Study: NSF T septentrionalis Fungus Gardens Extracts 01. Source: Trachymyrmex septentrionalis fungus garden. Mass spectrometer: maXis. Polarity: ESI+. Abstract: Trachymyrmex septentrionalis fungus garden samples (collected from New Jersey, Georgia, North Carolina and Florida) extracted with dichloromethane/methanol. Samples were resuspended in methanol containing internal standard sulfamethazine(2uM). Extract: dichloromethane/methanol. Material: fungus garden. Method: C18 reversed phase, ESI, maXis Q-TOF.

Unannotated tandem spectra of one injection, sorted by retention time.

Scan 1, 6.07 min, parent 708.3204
• 271.109 / 12
• 326.202 / 23
• 337.104 / 26
• 346.214 / 12
• 528.256 / 23
• 588.274 / 17
• 593.616 / 12
• 648.303 / 50
• 649.322 / 24
• 708.314 / 100

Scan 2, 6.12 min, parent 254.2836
• 191.083 / 10
• 195.095 / 16
• 196.963 / 10
• 217.206 / 5
• 235.214 / 11
• 243.086 / 9
• 254.282 / 100

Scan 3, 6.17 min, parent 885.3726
• 182.078 / 18
• 261.243 / 17
• 263.189 / 19
• 540.055 / 19
• 571.718 / 18
• 705.302 / 18
• 765.321 / 21
• 825.347 / 41
• 826.359 / 17
• 885.374 / 100

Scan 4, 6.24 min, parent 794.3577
• 292.214 / 10
• 357.157 / 10
• 464.281 / 11
• 535.232 / 10
• 578.329 / 10
• 615.132 / 11
• 674.318 / 13
• 734.333 / 46
• 735.333 / 26
• 794.357 / 100

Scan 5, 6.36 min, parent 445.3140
• 183.130 / 12
• 189.068 / 12
• 197.133 / 13
• 209.127 / 13
• 211.150 / 15
• 227.178 / 12
• 305.228 / 11
• 388.306 / 13
• 443.378 / 11
• 445.313 / 100

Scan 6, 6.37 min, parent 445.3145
• 231.099 / 15
• 249.940 / 11
• 253.185 / 16
• 258.029 / 10
• 279.181 / 10
• 339.264 / 13
• 369.007 / 12
• 379.154 / 10
• 383.260 / 17
• 445.310 / 100

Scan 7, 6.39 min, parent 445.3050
• 183.077 / 83
• 223.106 / 88
• 245.057 / 83
• 261.141 / 100
• 267.115 / 70
• 279.216 / 94
• 333.046 / 80
• 357.054 / 64
• 376.950 / 73
• 443.332 / 68

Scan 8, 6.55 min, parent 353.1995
• 196.133 / 18
• 255.212 / 21
• 256.110 / 16
• 257.185 / 16
• 272.216 / 15
• 308.949 / 15
• 312.257 / 17
• 317.180 / 19
• 335.188 / 100
• 336.195 / 17

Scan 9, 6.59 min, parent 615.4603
• 301.210 / 15
• 310.091 / 3
• 319.222 / 100
• 319.303 / 3
• 320.227 / 18
• 339.946 / 4
• 411.154 / 3
• 451.241 / 3
• 473.198 / 4
• 479.239 / 4

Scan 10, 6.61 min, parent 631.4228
• 291.163 / 9
• 317.177 / 26
• 319.247 / 13
• 335.190 / 100
• 336.190 / 24
• 353.198 / 91
• 354.210 / 12
• 393.238 / 9
• 518.382 / 9
• 546.778 / 10

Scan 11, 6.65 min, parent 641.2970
• 223.120 / 13
• 247.171 / 11
• 250.031 / 12
• 291.152 / 13
• 313.179 / 15
• 451.215 / 15
• 481.061 / 13
• 581.275 / 43
• 588.302 / 13
• 641.304 / 100

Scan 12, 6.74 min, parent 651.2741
• 205.046 / 67
• 207.098 / 86
• 208.104 / 100
• 232.069 / 23
• 233.079 / 45
• 335.221 / 45
• 337.101 / 26
• 339.197 / 36
• 458.180 / 20
• 651.280 / 90

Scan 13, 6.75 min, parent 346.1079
• 190.011 / 11
• 238.051 / 37
• 239.070 / 17
• 252.063 / 30
• 253.067 / 13
• 259.178 / 12
• 281.190 / 12
• 294.081 / 12
• 311.094 / 13
• 346.109 / 100

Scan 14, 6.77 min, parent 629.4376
• 198.097 / 13
• 207.099 / 14
• 299.150 / 17
• 317.209 / 100
• 318.203 / 30
• 319.214 / 21
• 337.106 / 22
• 366.142 / 16
• 495.354 / 15
• 627.392 / 17

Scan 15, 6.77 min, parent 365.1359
• 199.147 / 14
• 209.119 / 16
• 223.149 / 12
• 264.914 / 5
• 269.935 / 20
• 279.859 / 11
• 303.141 / 11
• 304.147 / 6
• 327.383 / 10
• 365.135 / 100

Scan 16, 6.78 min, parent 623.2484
• 187.981 / 17
• 220.079 / 16
• 249.083 / 14
• 323.078 / 15
• 375.983 / 15
• 427.287 / 15
• 477.986 / 15
• 563.211 / 25
• 563.236 / 25
• 623.254 / 100

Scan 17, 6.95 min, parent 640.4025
• 193.120 / 13
• 237.156 / 14
• 243.114 / 13
• 272.215 / 13
• 315.960 / 13
• 358.195 / 13
• 433.047 / 16
• 514.575 / 18
• 622.421 / 12
• 640.397 / 100

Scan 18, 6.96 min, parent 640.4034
• 189.015 / 12
• 213.166 / 14
• 213.978 / 15
• 335.123 / 14
• 347.203 / 13
• 372.259 / 13
• 428.980 / 12
• 462.351 / 11
• 468.889 / 16
• 640.401 / 100

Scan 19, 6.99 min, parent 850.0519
• 213.122 / 17
• 257.149 / 18
• 275.278 / 17
• 293.984 / 15
• 393.230 / 20
• 523.264 / 15
• 560.822 / 17
• 752.873 / 15
• 808.000 / 100
• 809.003 / 35

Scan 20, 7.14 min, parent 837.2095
• 225.113 / 10
• 257.152 / 10
• 313.269 / 11
• 419.910 / 9
• 481.326 / 8
• 482.380 / 8
• 575.507 / 8
• 577.513 / 10
• 791.506 / 8
• 837.211 / 100

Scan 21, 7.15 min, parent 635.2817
• 189.050 / 39
• 205.048 / 25
• 217.084 / 20
• 231.107 / 16
• 410.173 / 30
• 414.162 / 19
• 427.172 / 32
• 441.185 / 52
• 442.182 / 23
• 635.278 / 100

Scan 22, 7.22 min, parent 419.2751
• 273.255 / 6
• 291.064 / 6
• 347.190 / 7
• 365.140 / 8
• 393.160 / 9
• 393.188 / 10
• 394.195 / 16
• 402.990 / 6
• 412.211 / 6
• 419.275 / 100

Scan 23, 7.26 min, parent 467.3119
• 200.150 / 13
• 203.185 / 31
• 217.082 / 13
• 257.158 / 13
• 268.211 / 16
• 312.239 / 15
• 329.197 / 29
• 431.331 / 12
• 439.404 / 12
• 467.312 / 100

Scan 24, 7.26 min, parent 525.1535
• 255.214 / 12
• 256.074 / 18
• 270.088 / 100
• 271.092 / 28
• 292.144 / 11
• 339.232 / 14
• 395.286 / 13
• 429.119 / 10
• 467.301 / 15
• 522.352 / 20

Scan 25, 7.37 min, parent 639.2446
• 517.219 / 34
• 535.233 / 34
• 536.240 / 23
• 551.225 / 29
• 552.231 / 100
• 553.242 / 25
• 579.224 / 44
• 580.226 / 32
• 621.237 / 67
• 639.240 / 65

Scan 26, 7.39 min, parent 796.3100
• 291.064 / 10
• 309.075 / 100
• 310.077 / 22
• 321.075 / 5
• 399.122 / 18
• 400.126 / 6

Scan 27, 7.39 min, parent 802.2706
• 291.071 / 22
• 309.073 / 23
• 310.077 / 76
• 363.688 / 25
• 585.156 / 20
• 683.226 / 87
• 684.224 / 72
• 703.192 / 90
• 704.197 / 50
• 802.276 / 100

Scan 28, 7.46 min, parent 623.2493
• 499.219 / 14
• 529.222 / 25
• 545.215 / 100
• 546.228 / 29
• 573.209 / 33
• 574.216 / 20
• 605.239 / 96
• 606.246 / 31
• 607.246 / 19
• 623.246 / 58

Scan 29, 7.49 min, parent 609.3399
• 221.151 / 8
• 325.093 / 9
• 427.350 / 9
• 432.112 / 8
• 434.200 / 8
• 549.244 / 10
• 589.125 / 8
• 592.275 / 12
• 607.315 / 13
• 609.340 / 100

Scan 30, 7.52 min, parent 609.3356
• 343.221 / 22
• 380.661 / 28
• 467.371 / 33
• 473.735 / 20
• 508.292 / 25
• 522.125 / 21
• 549.245 / 26
• 590.241 / 23
• 607.307 / 37
• 609.338 / 100

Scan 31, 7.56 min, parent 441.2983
• 180.096 / 56
• 181.189 / 61
• 191.104 / 58
• 195.081 / 56
• 205.089 / 100
• 211.146 / 73
• 226.139 / 56
• 255.138 / 65
• 340.318 / 70
• 364.228 / 57

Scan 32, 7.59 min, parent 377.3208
• 185.135 / 21
• 207.101 / 17
• 216.151 / 18
• 224.154 / 18
• 235.143 / 16
• 237.168 / 28
• 251.183 / 20
• 253.195 / 33
• 274.085 / 19
• 377.317 / 100

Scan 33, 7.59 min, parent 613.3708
• 178.101 / 6
• 209.118 / 10
• 285.174 / 6
• 320.130 / 6
• 345.169 / 6
• 460.272 / 7
• 595.348 / 7
• 596.366 / 15
• 610.287 / 6
• 613.366 / 100

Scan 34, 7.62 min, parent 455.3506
• 179.110 / 88
• 210.120 / 64
• 229.159 / 100
• 229.188 / 75
• 247.166 / 94
• 340.973 / 64
• 397.344 / 59
• 418.317 / 83
• 423.304 / 94
• 455.354 / 95

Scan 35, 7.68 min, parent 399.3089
• 185.132 / 13
• 231.167 / 14
• 253.198 / 10
• 290.682 / 12
• 318.201 / 13
• 337.204 / 12
• 339.380 / 13
• 379.313 / 13
• 383.210 / 14
• 399.305 / 100

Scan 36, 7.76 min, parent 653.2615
• 538.253 / 17
• 561.232 / 19
• 565.246 / 34
• 566.250 / 100
• 567.257 / 74
• 568.268 / 16
• 593.241 / 42
• 594.249 / 16
• 621.232 / 26
• 653.263 / 15

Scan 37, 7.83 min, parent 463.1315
• 223.064 / 13
• 225.038 / 24
• 226.042 / 13
• 227.025 / 14
• 268.973 / 10
• 281.053 / 21
• 282.053 / 17
• 299.063 / 100
• 300.062 / 16
• 382.306 / 15

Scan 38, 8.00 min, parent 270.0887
• 209.063 / 12
• 224.080 / 6
• 226.064 / 14
• 227.069 / 60
• 228.076 / 24
• 234.140 / 14
• 241.081 / 26
• 252.177 / 10
• 270.087 / 100

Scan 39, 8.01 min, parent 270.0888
• 185.105 / 10
• 209.060 / 12
• 210.069 / 13
• 223.078 / 10
• 225.089 / 12
• 227.067 / 36
• 228.070 / 15
• 240.073 / 32
• 241.088 / 18
• 270.089 / 100

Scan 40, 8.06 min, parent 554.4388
• 283.265 / 27
• 284.267 / 28
• 340.322 / 100
• 341.329 / 11
• 421.751 / 12
• 447.028 / 11
• 495.338 / 9
• 497.204 / 9
• 505.353 / 11
• 551.222 / 14

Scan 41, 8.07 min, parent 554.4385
• 182.081 / 9
• 223.153 / 10
• 340.324 / 100
• 341.320 / 45
• 342.325 / 7
• 437.317 / 10
• 469.281 / 7
• 476.473 / 9
• 495.296 / 10
• 551.640 / 9

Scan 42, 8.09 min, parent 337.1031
• 183.100 / 5
• 224.127 / 100
• 225.123 / 6
• 256.262 / 19
• 267.160 / 5
• 274.279 / 7

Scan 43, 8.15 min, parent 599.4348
• 319.193 / 23
• 320.198 / 10
• 321.235 / 3
• 322.232 / 4
• 337.205 / 100
• 338.206 / 19
• 339.216 / 3
• 355.220 / 13
• 356.216 / 4

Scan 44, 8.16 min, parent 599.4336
• 205.951 / 6
• 319.198 / 31
• 321.221 / 5
• 337.205 / 100
• 338.208 / 26
• 339.205 / 6
• 350.264 / 5
• 355.213 / 12
• 356.222 / 5
• 394.167 / 5

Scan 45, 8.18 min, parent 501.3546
• 182.125 / 8
• 219.066 / 7
• 246.128 / 12
• 271.152 / 7
• 332.093 / 9
• 397.300 / 8
• 424.313 / 8
• 462.129 / 7
• 480.310 / 8
• 501.355 / 100

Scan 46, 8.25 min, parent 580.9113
• 179.178 / 65
• 255.156 / 66
• 373.260 / 58
• 390.263 / 100
• 447.312 / 63
• 469.030 / 61
• 535.853 / 63
• 558.243 / 68
• 563.366 / 59
• 579.400 / 62

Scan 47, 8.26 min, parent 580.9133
• 226.091 / 95
• 300.298 / 70
• 313.109 / 64
• 319.256 / 62
• 389.254 / 100
• 419.242 / 74
• 447.288 / 67
• 505.340 / 99
• 506.338 / 56
• 523.233 / 72

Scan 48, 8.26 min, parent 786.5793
• 173.134 / 18
• 184.073 / 100
• 185.086 / 22
• 300.292 / 30
• 337.275 / 23
• 358.209 / 21
• 472.307 / 21
• 491.295 / 21
• 600.512 / 20
• 609.250 / 22

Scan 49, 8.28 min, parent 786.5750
• 183.090 / 13
• 184.074 / 100
• 192.106 / 13
• 255.273 / 10
• 300.280 / 15
• 307.250 / 17
• 331.259 / 15
• 354.137 / 14
• 380.318 / 17
• 765.633 / 11

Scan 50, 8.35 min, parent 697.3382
• 525.178 / 23
• 526.189 / 4
• 581.241 / 100
• 582.246 / 26
• 583.258 / 5
• 637.306 / 49
• 638.304 / 18
• 639.310 / 6
• 659.287 / 63
• 660.287 / 9

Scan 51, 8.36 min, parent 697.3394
• 397.249 / 10
• 525.176 / 21
• 581.244 / 100
• 582.244 / 49
• 630.226 / 9
• 637.305 / 59
• 638.309 / 29
• 659.290 / 52
• 660.281 / 13
• 660.353 / 9

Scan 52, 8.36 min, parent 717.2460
• 235.155 / 20
• 280.073 / 16
• 304.185 / 19
• 359.096 / 18
• 440.127 / 16
• 578.506 / 20
• 659.296 / 100
• 660.286 / 28
• 661.296 / 17
• 715.511 / 18

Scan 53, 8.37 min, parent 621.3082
• 250.154 / 4
• 259.131 / 3
• 433.152 / 10
• 434.174 / 4
• 457.206 / 3
• 540.003 / 3
• 565.246 / 24
• 566.245 / 7
• 606.237 / 3
• 621.309 / 100

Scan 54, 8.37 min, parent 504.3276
• 205.154 / 10
• 236.132 / 15
• 249.113 / 9
• 332.186 / 37
• 390.195 / 9
• 392.204 / 27
• 444.305 / 27
• 445.312 / 15
• 487.435 / 9
• 504.323 / 100

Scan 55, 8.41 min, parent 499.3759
• 181.127 / 12
• 190.126 / 24
• 213.156 / 14
• 218.115 / 21
• 233.119 / 16
• 236.126 / 100
• 254.140 / 31
• 254.172 / 15
• 264.092 / 14
• 319.230 / 12

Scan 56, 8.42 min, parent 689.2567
• 515.227 / 14
• 598.215 / 23
• 601.242 / 63
• 602.248 / 100
• 603.247 / 25
• 608.247 / 14
• 657.230 / 20
• 658.230 / 21
• 661.281 / 14
• 689.264 / 53

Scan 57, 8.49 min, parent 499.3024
• 190.127 / 8
• 199.118 / 11
• 243.119 / 10
• 254.128 / 8
• 335.222 / 23
• 372.216 / 8
• 423.321 / 15
• 436.484 / 11
• 437.310 / 8
• 499.307 / 100

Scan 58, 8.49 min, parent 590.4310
• 460.229 / 4
• 505.248 / 6
• 529.331 / 5
• 533.254 / 100
• 534.257 / 24
• 536.420 / 4
• 565.297 / 11
• 569.536 / 9
• 588.342 / 4
• 588.371 / 4

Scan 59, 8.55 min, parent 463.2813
• 191.035 / 5
• 203.133 / 5
• 227.184 / 6
• 249.161 / 4
• 355.225 / 60
• 356.229 / 11
• 399.323 / 4
• 409.344 / 5
• 460.218 / 4
• 463.278 / 100

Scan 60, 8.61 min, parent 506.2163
• 177.099 / 13
• 190.112 / 13
• 191.142 / 100
• 192.144 / 14
• 316.079 / 18
• 356.112 / 17
• 368.383 / 12
• 382.272 / 13
• 450.184 / 10
• 506.220 / 14

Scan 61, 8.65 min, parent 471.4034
• 169.094 / 16
• 191.183 / 19
• 229.097 / 14
• 238.225 / 13
• 250.061 / 17
• 306.128 / 100
• 362.182 / 46
• 371.274 / 14
• 427.095 / 18
• 469.312 / 13

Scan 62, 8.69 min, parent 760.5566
• 184.073 / 100
• 257.228 / 12
• 266.248 / 11
• 272.258 / 35
• 273.222 / 15
• 275.240 / 18
• 290.249 / 24
• 336.294 / 11
• 575.508 / 29
• 577.526 / 14

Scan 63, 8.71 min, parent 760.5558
• 184.074 / 100
• 257.226 / 24
• 272.258 / 51
• 274.254 / 32
• 275.241 / 29
• 290.248 / 32
• 308.259 / 42
• 436.347 / 27
• 546.492 / 24
• 575.502 / 39

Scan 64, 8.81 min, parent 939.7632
• 512.302 / 21
• 601.523 / 26
• 669.395 / 15
• 682.629 / 23
• 809.623 / 100
• 810.628 / 31
• 885.781 / 13
• 921.764 / 30
• 937.538 / 25
• 939.763 / 77

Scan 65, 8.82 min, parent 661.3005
• 459.212 / 29
• 473.229 / 35
• 487.249 / 21
• 488.252 / 19
• 515.244 / 54
• 516.249 / 16
• 547.275 / 22
• 575.263 / 100
• 601.287 / 13
• 661.301 / 42

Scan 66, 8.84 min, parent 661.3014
• 459.217 / 20
• 473.230 / 25
• 474.236 / 17
• 487.247 / 28
• 515.241 / 42
• 547.266 / 35
• 575.263 / 100
• 576.263 / 32
• 659.275 / 27
• 661.297 / 37

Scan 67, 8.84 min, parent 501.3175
• 189.125 / 8
• 236.051 / 10
• 279.174 / 9
• 317.259 / 7
• 357.260 / 9
• 381.147 / 8
• 382.020 / 8
• 440.211 / 9
• 471.320 / 8
• 501.316 / 100

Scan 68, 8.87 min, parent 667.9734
• 217.122 / 13
• 229.123 / 21
• 389.232 / 16
• 546.401 / 13
• 563.378 / 25
• 605.273 / 17
• 665.297 / 100
• 665.410 / 26
• 666.297 / 42
• 666.401 / 13

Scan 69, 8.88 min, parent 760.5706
• 174.150 / 8
• 184.073 / 100
• 185.074 / 10
• 274.248 / 10
• 275.235 / 16
• 350.264 / 13
• 546.489 / 13
• 575.501 / 41
• 576.503 / 23
• 577.506 / 11

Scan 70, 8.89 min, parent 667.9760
• 233.176 / 13
• 367.219 / 11
• 389.254 / 10
• 390.263 / 11
• 413.243 / 10
• 505.333 / 13
• 563.383 / 14
• 664.535 / 12
• 665.299 / 100
• 666.304 / 34

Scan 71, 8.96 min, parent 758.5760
• 184.072 / 100
• 257.227 / 18
• 274.252 / 22
• 275.234 / 35
• 276.238 / 16
• 286.275 / 46
• 292.265 / 29
• 560.502 / 21
• 561.513 / 12
• 575.499 / 18

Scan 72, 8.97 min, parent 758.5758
• 184.073 / 100
• 185.076 / 16
• 274.250 / 12
• 275.240 / 20
• 286.275 / 49
• 292.265 / 15
• 560.502 / 22
• 575.500 / 41
• 576.500 / 16
• 578.520 / 13

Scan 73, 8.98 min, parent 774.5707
• 184.074 / 94
• 274.227 / 37
• 274.250 / 29
• 275.239 / 31
• 286.276 / 100
• 290.249 / 50
• 308.260 / 61
• 450.351 / 29
• 493.383 / 67
• 576.504 / 29

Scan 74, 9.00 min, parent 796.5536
• 201.034 / 19
• 334.264 / 29
• 404.308 / 51
• 568.348 / 32
• 596.375 / 31
• 603.538 / 22
• 627.390 / 23
• 779.545 / 24
• 794.484 / 20
• 796.555 / 100

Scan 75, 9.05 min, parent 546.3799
• 183.067 / 20
• 193.049 / 9
• 241.204 / 9
• 245.146 / 9
• 377.198 / 13
• 421.312 / 11
• 434.251 / 25
• 437.217 / 31
• 544.363 / 14
• 546.375 / 100

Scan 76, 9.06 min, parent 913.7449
• 487.371 / 30
• 505.360 / 23
• 658.515 / 25
• 671.521 / 23
• 741.611 / 63
• 759.617 / 25
• 771.620 / 28
• 783.614 / 31
• 895.732 / 23
• 913.754 / 100

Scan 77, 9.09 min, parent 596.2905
• 259.160 / 3
• 299.056 / 4
• 378.345 / 3
• 497.277 / 7
• 559.455 / 4
• 593.435 / 4
• 594.157 / 3
• 594.286 / 4
• 594.439 / 6
• 596.294 / 100

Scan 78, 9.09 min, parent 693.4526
• 211.088 / 18
• 277.140 / 8
• 279.231 / 11
• 437.215 / 10
• 505.354 / 27
• 575.489 / 9
• 691.437 / 11
• 691.488 / 11
• 691.529 / 9
• 693.454 / 100

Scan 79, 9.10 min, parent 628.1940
• 223.065 / 40
• 225.044 / 35
• 266.138 / 18
• 285.010 / 57
• 299.063 / 59
• 300.064 / 16
• 355.070 / 100
• 356.069 / 35
• 357.063 / 16
• 359.027 / 21

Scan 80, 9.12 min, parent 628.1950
• 223.062 / 48
• 225.043 / 41
• 285.007 / 51
• 286.009 / 19
• 299.061 / 75
• 300.065 / 22
• 355.069 / 100
• 356.073 / 25
• 357.068 / 22
• 359.022 / 29

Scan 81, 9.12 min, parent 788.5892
• 184.075 / 100
• 219.206 / 16
• 257.223 / 12
• 276.255 / 11
• 292.233 / 12
• 300.291 / 14
• 342.288 / 13
• 382.290 / 12
• 574.517 / 15
• 786.584 / 18

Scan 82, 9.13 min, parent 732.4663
• 184.077 / 11
• 260.173 / 9
• 306.169 / 12
• 321.239 / 9
• 448.189 / 9
• 591.565 / 9
• 672.445 / 32
• 673.446 / 15
• 730.492 / 9
• 732.467 / 100

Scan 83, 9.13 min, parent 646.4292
• 177.169 / 5
• 234.149 / 6
• 262.145 / 5
• 280.156 / 5
• 474.301 / 4
• 475.285 / 9
• 534.299 / 24
• 536.307 / 4
• 586.396 / 5
• 646.424 / 100

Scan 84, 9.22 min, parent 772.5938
• 184.074 / 31
• 257.228 / 42
• 274.253 / 44
• 275.237 / 65
• 282.276 / 22
• 292.263 / 82
• 300.291 / 100
• 556.506 / 31
• 574.516 / 76
• 592.531 / 31

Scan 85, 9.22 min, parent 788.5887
• 184.073 / 100
• 257.226 / 37
• 273.219 / 30
• 274.252 / 27
• 290.247 / 62
• 291.248 / 25
• 292.264 / 25
• 300.290 / 96
• 308.259 / 56
• 478.388 / 24

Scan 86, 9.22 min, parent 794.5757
• 184.069 / 2
• 259.157 / 1
• 493.386 / 5
• 535.375 / 1
• 591.358 / 1
• 598.413 / 1
• 646.430 / 2
• 736.574 / 2
• 792.722 / 1
• 794.574 / 100

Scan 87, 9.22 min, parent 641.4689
• 207.142 / 15
• 234.148 / 44
• 235.159 / 16
• 244.133 / 30
• 262.142 / 32
• 263.146 / 15
• 280.155 / 100
• 281.155 / 47
• 298.166 / 40
• 477.315 / 37

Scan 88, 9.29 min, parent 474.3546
• 183.124 / 9
• 204.181 / 9
• 250.104 / 21
• 260.164 / 10
• 358.202 / 9
• 362.228 / 41
• 363.231 / 23
• 389.356 / 8
• 472.338 / 9
• 474.353 / 100

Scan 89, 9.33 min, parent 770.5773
• 184.074 / 52
• 273.221 / 39
• 290.246 / 100
• 291.251 / 23
• 292.265 / 27
• 300.289 / 40
• 308.258 / 27
• 420.348 / 34
• 572.500 / 36
• 573.504 / 25

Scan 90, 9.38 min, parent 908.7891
• 575.498 / 68
• 576.260 / 45
• 576.499 / 41
• 577.515 / 53
• 591.498 / 35
• 601.517 / 43
• 631.247 / 100
• 632.247 / 34
• 662.312 / 38
• 905.569 / 32

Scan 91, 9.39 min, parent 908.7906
• 575.493 / 48
• 576.269 / 40
• 577.520 / 75
• 591.502 / 26
• 601.517 / 76
• 631.254 / 100
• 632.256 / 49
• 662.304 / 37
• 663.306 / 25
• 905.598 / 32

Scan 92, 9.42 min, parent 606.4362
• 217.120 / 39
• 235.133 / 29
• 258.146 / 52
• 276.158 / 100
• 277.163 / 35
• 322.165 / 71
• 336.180 / 49
• 434.287 / 61
• 494.312 / 25
• 606.429 / 46

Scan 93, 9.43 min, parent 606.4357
• 190.125 / 40
• 217.123 / 59
• 235.134 / 51
• 258.149 / 62
• 276.160 / 100
• 277.160 / 62
• 322.166 / 55
• 336.181 / 100
• 434.290 / 43
• 606.433 / 83

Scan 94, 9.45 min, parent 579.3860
• 217.156 / 13
• 277.194 / 12
• 298.087 / 10
• 298.206 / 11
• 343.058 / 12
• 384.271 / 12
• 463.432 / 10
• 467.259 / 25
• 577.371 / 22
• 579.392 / 100

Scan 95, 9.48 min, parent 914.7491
• 208.059 / 42
• 429.367 / 20
• 548.266 / 20
• 551.271 / 100
• 552.272 / 26
• 639.281 / 60
• 741.601 / 22
• 830.560 / 26
• 897.745 / 20
• 914.746 / 26

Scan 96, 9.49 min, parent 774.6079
• 184.075 / 100
• 276.267 / 98
• 277.254 / 28
• 294.276 / 69
• 300.288 / 27
• 493.392 / 42
• 559.542 / 33
• 576.534 / 49
• 603.534 / 54
• 772.609 / 30

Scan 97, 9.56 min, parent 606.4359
• 262.148 / 6
• 276.159 / 26
• 304.153 / 36
• 322.164 / 100
• 323.167 / 19
• 388.279 / 6
• 434.288 / 31
• 435.298 / 13
• 546.415 / 13
• 606.439 / 9

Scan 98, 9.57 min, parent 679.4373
• 203.181 / 11
• 211.058 / 11
• 237.074 / 17
• 239.090 / 26
• 313.164 / 16
• 537.481 / 15
• 617.400 / 12
• 661.457 / 13
• 677.424 / 30
• 679.444 / 100

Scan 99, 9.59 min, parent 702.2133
• 223.062 / 30
• 285.010 / 20
• 299.061 / 33
• 300.061 / 15
• 341.018 / 14
• 355.070 / 100
• 356.071 / 22
• 357.068 / 16
• 359.027 / 43
• 360.027 / 15

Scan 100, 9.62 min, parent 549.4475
• 193.099 / 17
• 276.234 / 17
• 296.257 / 24
• 313.278 / 18
• 327.263 / 17
• 441.273 / 16
• 544.894 / 16
• 547.342 / 20
• 547.405 / 18
• 549.452 / 100

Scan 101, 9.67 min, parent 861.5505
• 415.173 / 100
• 416.176 / 19
• 471.236 / 63
• 472.243 / 25
• 527.298 / 78
• 528.305 / 20
• 563.226 / 24
• 619.284 / 12
• 731.416 / 16
• 861.561 / 14

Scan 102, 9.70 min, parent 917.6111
• 415.176 / 100
• 416.179 / 24
• 471.238 / 89
• 527.299 / 75
• 528.302 / 33
• 551.264 / 46
• 552.270 / 28
• 563.225 / 35
• 581.239 / 34
• 675.351 / 27

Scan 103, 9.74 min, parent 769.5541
• 184.070 / 32
• 270.147 / 24
• 288.159 / 21
• 323.183 / 24
• 334.162 / 100
• 352.177 / 97
• 421.254 / 28
• 430.294 / 24
• 467.370 / 30
• 493.395 / 20

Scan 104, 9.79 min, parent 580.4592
• 190.122 / 27
• 209.127 / 18
• 220.099 / 57
• 236.124 / 50
• 262.104 / 17
• 264.127 / 100
• 265.124 / 27
• 282.134 / 47
• 413.297 / 21
• 578.532 / 15

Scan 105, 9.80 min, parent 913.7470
• 547.229 / 16
• 551.268 / 100
• 552.268 / 32
• 602.516 / 12
• 607.258 / 16
• 631.254 / 25
• 638.291 / 15
• 639.287 / 62
• 885.552 / 15
• 913.755 / 18

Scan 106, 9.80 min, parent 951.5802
• 503.251 / 29
• 504.248 / 20
• 505.248 / 20
• 597.233 / 21
• 673.278 / 48
• 707.310 / 22
• 708.308 / 23
• 949.548 / 21
• 949.608 / 32
• 951.577 / 100

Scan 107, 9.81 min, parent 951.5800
• 503.243 / 31
• 586.283 / 37
• 613.265 / 41
• 673.283 / 82
• 674.296 / 27
• 707.309 / 47
• 708.319 / 29
• 933.571 / 31
• 948.711 / 22
• 951.580 / 100

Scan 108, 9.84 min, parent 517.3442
• 251.045 / 24
• 259.095 / 6
• 307.107 / 100
• 308.106 / 7
• 309.110 / 6
• 363.172 / 73
• 364.171 / 16
• 365.186 / 6
• 419.234 / 6
• 419.271 / 6

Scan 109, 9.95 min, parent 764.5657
• 184.074 / 3
• 223.132 / 2
• 481.390 / 2
• 575.507 / 3
• 577.512 / 2
• 585.505 / 2
• 593.411 / 2
• 603.509 / 3
• 761.520 / 3
• 764.564 / 100

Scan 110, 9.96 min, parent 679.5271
• 353.205 / 18
• 391.260 / 100
• 392.254 / 19
• 409.273 / 10
• 465.333 / 30
• 521.411 / 27
• 567.402 / 12
• 595.479 / 20
• 677.440 / 10
• 679.522 / 17

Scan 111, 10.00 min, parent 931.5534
• 565.247 / 47
• 566.250 / 45
• 567.241 / 23
• 601.518 / 69
• 602.513 / 27
• 603.532 / 93
• 617.500 / 26
• 653.263 / 100
• 654.263 / 54
• 929.538 / 24

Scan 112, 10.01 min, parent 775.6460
• 223.065 / 19
• 285.005 / 19
• 299.061 / 25
• 341.020 / 32
• 355.068 / 100
• 356.070 / 14
• 357.061 / 19
• 359.026 / 44
• 371.103 / 18
• 493.384 / 36

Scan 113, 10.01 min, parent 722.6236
• 241.067 / 8
• 260.241 / 7
• 265.257 / 6
• 276.270 / 9
• 352.136 / 5
• 608.403 / 6
• 719.480 / 12
• 720.505 / 9
• 720.719 / 6
• 722.620 / 100

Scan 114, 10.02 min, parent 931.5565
• 565.240 / 86
• 566.241 / 62
• 567.252 / 16
• 568.252 / 17
• 601.513 / 34
• 617.518 / 20
• 621.256 / 16
• 639.279 / 17
• 653.260 / 100
• 654.258 / 42

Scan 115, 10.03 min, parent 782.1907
• 299.066 / 22
• 343.012 / 19
• 355.070 / 24
• 356.071 / 27
• 357.069 / 100
• 358.066 / 42
• 361.029 / 22
• 373.092 / 23
• 431.083 / 30
• 782.189 / 69

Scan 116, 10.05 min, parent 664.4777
• 201.161 / 18
• 245.182 / 19
• 263.237 / 15
• 378.317 / 14
• 380.212 / 20
• 552.349 / 44
• 563.513 / 16
• 661.453 / 18
• 662.472 / 15
• 664.483 / 100

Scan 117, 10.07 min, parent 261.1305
• 201.103 / 14
• 245.115 / 11
• 258.886 / 4
• 259.144 / 15
• 261.130 / 100

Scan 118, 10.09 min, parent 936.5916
• 567.254 / 35
• 601.519 / 79
• 602.520 / 51
• 603.532 / 57
• 604.540 / 27
• 639.280 / 100
• 640.284 / 45
• 654.273 / 34
• 657.289 / 94
• 934.576 / 38
